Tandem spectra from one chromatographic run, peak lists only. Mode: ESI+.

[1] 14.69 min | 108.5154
mz: 87.001 96.007 98.013 106.013 77.993 84.000 95.011 88.004 86.003 82.991
rel. int.: 100 53 44 13 12 8 8 7 6 5

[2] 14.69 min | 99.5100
mz: 88.002 97.006 87.001 96.006 98.006 78.994 89.000 93.001 77.995
rel. int.: 100 78 43 27 20 15 12 8 7

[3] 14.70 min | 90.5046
mz: 87.002 88.003 77.996 78.998 79.995
rel. int.: 100 36 13 7 6

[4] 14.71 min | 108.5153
mz: 87.001 96.008 98.012 77.996 97.008 86.004 95.009
rel. int.: 100 46 40 18 12 12 7

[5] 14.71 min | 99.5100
mz: 87.001 97.007 88.002 96.007 98.005 77.996 90.945 88.996 88.982 96.975 79.995
rel. int.: 100 98 73 65 46 10 9 9 7 5 5

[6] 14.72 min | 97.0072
mz: 87.002 92.997 97.005 86.003 85.004
rel. int.: 100 31 29 25 24

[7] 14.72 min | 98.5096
mz: 87.001 97.007 96.006 88.000 89.002 77.995 95.004 77.976 84.001 78.997 88.026 76.997 86.893 89.951
rel. int.: 100 63 57 24 12 8 6 6 5 5 5 4 4 4

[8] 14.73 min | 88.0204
mz: 86.006 78.996 77.995 85.007
rel. int.: 100 25 25 11

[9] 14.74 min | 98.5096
mz: 87.001 97.007 96.008 88.002 95.008 77.996 79.001 86.001 87.120
rel. int.: 100 46 32 29 9 6 6 6 5

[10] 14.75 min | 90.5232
mz: 87.001 77.996 88.002 88.020 78.995
rel. int.: 100 11 10 6 5

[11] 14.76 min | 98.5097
mz: 96.007 87.002 97.007 77.995 88.001 79.015 90.946 91.952 90.926
rel. int.: 100 93 32 18 18 15 9 5 4

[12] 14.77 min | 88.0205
mz: 77.996 86.006
rel. int.: 100 86

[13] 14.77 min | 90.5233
mz: 87.002 77.995 78.997
rel. int.: 100 9 4

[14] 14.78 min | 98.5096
mz: 96.007 87.001 97.006 76.995 89.024 88.001 90.944 89.943 78.998 89.000 95.010 77.996 88.019 86.004
rel. int.: 100 76 32 9 8 7 7 7 7 7 6 6 6 6

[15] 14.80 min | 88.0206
mz: 86.004 77.996 82.991 85.009 84.010 77.000
rel. int.: 100 73 31 20 16 13

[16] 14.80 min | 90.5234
mz: 87.001 77.997 82.994 88.001
rel. int.: 100 17 7 6

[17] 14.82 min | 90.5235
mz: 87.002 77.996 88.003
rel. int.: 100 9 8

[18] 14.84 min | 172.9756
mz: 172.979 131.928 148.975 149.946 167.974 150.966 150.012 84.957 149.959 132.002 160.987 113.960 150.941 141.950 142.953 131.945 159.966 155.970 130.968 143.996 149.918 156.998
rel. int.: 100 56 53 51 50 45 43 41 40 36 34 32 29 28 26 26 24 23 23 20 18 17

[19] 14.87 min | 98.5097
mz: 87.002 96.006 77.996 86.004 97.007 95.010 88.001
rel. int.: 100 50 11 11 10 9 6

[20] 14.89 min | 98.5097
mz: 87.001 96.007 97.008 95.011 90.949
rel. int.: 100 97 10 6 5

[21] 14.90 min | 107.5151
mz: 93.018 86.003 84.012 95.006 94.880 94.021 105.994 77.999 89.940 76.996 95.085
rel. int.: 100 76 38 16 16 12 12 10 8 7 6

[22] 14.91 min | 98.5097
mz: 96.007 87.001 77.996 86.003 95.008 97.005 79.020
rel. int.: 100 93 12 10 9 6 5

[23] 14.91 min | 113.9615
mz: 113.962 90.944 100.941 108.954
rel. int.: 100 29 12 7

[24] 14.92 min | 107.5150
mz: 93.017 95.011 76.999 86.005 97.948 75.006 81.997 105.009 89.964 104.990 105.027 104.014
rel. int.: 100 39 27 23 17 14 14 14 13 13 13 12

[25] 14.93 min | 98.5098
mz: 87.002 96.007 77.997 82.994 97.006
rel. int.: 100 54 13 7 4

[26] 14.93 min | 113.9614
mz: 113.962 90.945 100.941 108.954
rel. int.: 100 34 12 4

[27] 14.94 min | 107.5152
mz: 93.017 95.009 86.004 84.012 87.006 96.005 76.999 86.972 81.993 100.991
rel. int.: 100 52 51 41 22 21 17 15 14 13

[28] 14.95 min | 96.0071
mz: 87.001 96.008 77.997 90.945 86.003
rel. int.: 100 32 8 6 6

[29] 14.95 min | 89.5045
mz: 87.002 77.997 86.004
rel. int.: 100 8 6

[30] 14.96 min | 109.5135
mz: 87.002 96.007 77.996 99.946 99.011 97.008 90.945 86.004
rel. int.: 100 44 14 12 8 6 5 4

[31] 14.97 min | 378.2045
mz: 355.190 335.161 337.180 98.973 336.164 154.975 339.212 165.974 334.324 196.914 138.983 131.987 279.885 166.008 207.021 165.058 250.885 290.858 338.365 188.873 139.967 167.992
rel. int.: 100 55 34 17 17 15 13 13 12 11 11 10 10 10 9 9 9 9 9 9 8 8

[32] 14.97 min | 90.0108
mz: 87.002 77.997 86.005 88.002 74.935
rel. int.: 100 16 10 6 4

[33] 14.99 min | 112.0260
mz: 87.002 96.007 99.946 90.945 97.008 77.996 88.002 106.013 100.942 99.009
rel. int.: 100 35 24 18 16 12 6 6 5 4

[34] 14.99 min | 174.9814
mz: 90.945 149.011 131.001 149.956 100.941 131.973 150.968 91.053 90.901 132.957 155.972 84.957 167.973 131.928 167.022 108.956 150.009 91.946 129.991 132.000 115.902 134.991
rel. int.: 100 45 44 40 39 33 32 31 30 23 17 17 16 16 16 15 14 12 12 11 11 10

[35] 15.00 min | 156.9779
mz: 132.956 150.967 90.946 111.982 135.946 142.952 131.973 128.950 113.960 114.966 100.941 118.921 153.952 95.968 151.972 129.982 133.960 145.940 146.961 142.987 113.938 126.027
rel. int.: 100 73 45 36 32 27 24 23 22 21 12 10 10 8 8 8 8 8 8 7 7 6

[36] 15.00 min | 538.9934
mz: 498.496 507.504 510.007 247.928 499.004 314.767 232.923 507.024 299.945 155.979 531.969 475.112 389.800 500.405 484.001 496.439 498.917 372.186 528.492 329.125 486.775 95.896
rel. int.: 100 54 22 20 19 17 16 16 16 16 15 15 15 14 13 13 13 12 12 11 11 11

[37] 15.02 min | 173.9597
mz: 167.969 90.944 150.965 149.959 90.901 131.924 129.993 155.968 132.955 151.935 131.948 149.009 139.015 115.954 89.936 111.981 131.001 150.016 108.911 113.960 133.953 114.963
rel. int.: 100 96 84 60 53 52 45 44 42 33 33 31 28 27 26 26 25 25 23 21 21 21

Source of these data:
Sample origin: Mus musculus
Mass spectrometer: maXis
Material: feces
Extract: ethanol-water (9:1)
Treatment: high-fat diet
Method: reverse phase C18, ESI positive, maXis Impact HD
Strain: C57Bl/6
Health: NASH, HCC, no IgA
Antibiotics: none
Genotype: Iga knockout
Time: 11 months
Title: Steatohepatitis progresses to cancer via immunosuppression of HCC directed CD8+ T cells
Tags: Steatohepatitis, cancer, immunosuppression, NASH, NAFLD, HCC
